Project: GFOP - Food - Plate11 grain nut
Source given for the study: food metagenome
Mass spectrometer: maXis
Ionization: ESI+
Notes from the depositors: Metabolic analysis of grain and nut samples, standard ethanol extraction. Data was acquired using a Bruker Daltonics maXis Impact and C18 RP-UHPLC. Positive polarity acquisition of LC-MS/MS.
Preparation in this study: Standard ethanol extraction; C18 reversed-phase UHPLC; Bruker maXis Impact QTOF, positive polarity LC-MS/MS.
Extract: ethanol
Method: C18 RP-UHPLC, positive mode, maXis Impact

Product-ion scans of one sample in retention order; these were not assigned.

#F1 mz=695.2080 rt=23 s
1) 127.0395,"5"
2) 145.0495,"9"
3) 191.0395,"19"
4) 200.0443,"21"
5) 263.0593,"31"
6) 272.0655,"100"
7) 273.0653,"11"
8) 281.0695,"50"
9) 309.0495,"7"
10) 344.0867,"17"
11) 353.0912,"73"
12) 354.0962,"8"
13) 362.0961,"52"
14) 381.0711,"11"
15) 423.0796,"7"
16) 434.1186,"33"
17) 443.1234,"75"
18) 444.1263,"9"
19) 524.1500,"79"
20) 524.6526,"36"
21) 525.1494,"13"
22) 543.1217,"8"

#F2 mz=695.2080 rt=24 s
1) 127.0379,"7"
2) 145.0481,"5"
3) 191.0383,"11"
4) 200.0441,"15"
5) 263.0611,"29"
6) 272.0645,"100"
7) 281.0716,"39"
8) 309.0522,"7"
9) 344.0868,"16"
10) 353.0909,"62"
11) 354.0957,"6"
12) 362.0972,"50"
13) 363.1044,"6"
14) 381.0705,"11"
15) 423.0772,"6"
16) 434.1168,"28"
17) 443.1227,"72"
18) 444.1266,"6"
19) 524.1503,"63"
20) 524.6491,"28"
21) 525.1567,"9"
22) 543.1237,"9"

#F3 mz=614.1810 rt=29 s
1) 127.0395,"9"
2) 191.0375,"13"
3) 200.0437,"19"
4) 263.0594,"24"
5) 272.0650,"100"
6) 273.0688,"7"
7) 281.0714,"29"
8) 309.0534,"9"
9) 353.0918,"6"
10) 362.0979,"37"
11) 363.1013,"6"
12) 441.0952,"4"
13) 443.1209,"23"

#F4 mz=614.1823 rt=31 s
1) 127.0388,"7"
2) 145.0486,"7"
3) 182.0365,"6"
4) 191.0398,"20"
5) 200.0426,"18"
6) 209.0506,"5"
7) 263.0594,"21"
8) 272.0666,"100"
9) 273.0641,"10"
10) 281.0692,"47"
11) 291.0408,"6"
12) 309.0468,"8"
13) 321.0485,"5"
14) 351.0634,"6"
15) 353.0903,"14"
16) 362.0961,"27"
17) 365.1196,"5"
18) 381.0705,"6"
19) 443.1244,"33"

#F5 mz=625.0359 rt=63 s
1) 540.0066,"10"
2) 622.0291,"100"
3) 623.0317,"17"

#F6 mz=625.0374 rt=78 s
1) 540.0065,"10"
2) 622.0295,"100"
3) 623.0316,"17"

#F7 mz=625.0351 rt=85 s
1) 477.9898,"4"
2) 540.0057,"10"
3) 622.0288,"100"
4) 623.0320,"17"

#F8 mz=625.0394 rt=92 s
1) 540.0051,"10"
2) 622.0291,"100"
3) 623.0320,"18"

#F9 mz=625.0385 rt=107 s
1) 477.9890,"4"
2) 540.0063,"10"
3) 622.0289,"100"
4) 623.0321,"18"

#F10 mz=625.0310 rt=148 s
1) 540.0060,"10"
2) 622.0289,"100"
3) 623.0312,"18"

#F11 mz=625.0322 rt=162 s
1) 540.0061,"11"
2) 622.0292,"100"
3) 623.0316,"18"

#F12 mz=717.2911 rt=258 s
1) 121.0290,"9"
2) 163.0681,"5"
3) 171.0793,"9"
4) 175.1125,"7"
5) 225.1289,"24"
6) 253.1209,"12"
7) 295.1331,"12"
8) 313.1439,"100"
9) 314.1473,"15"
10) 315.1484,"5"
11) 341.1393,"6"
12) 359.1525,"7"
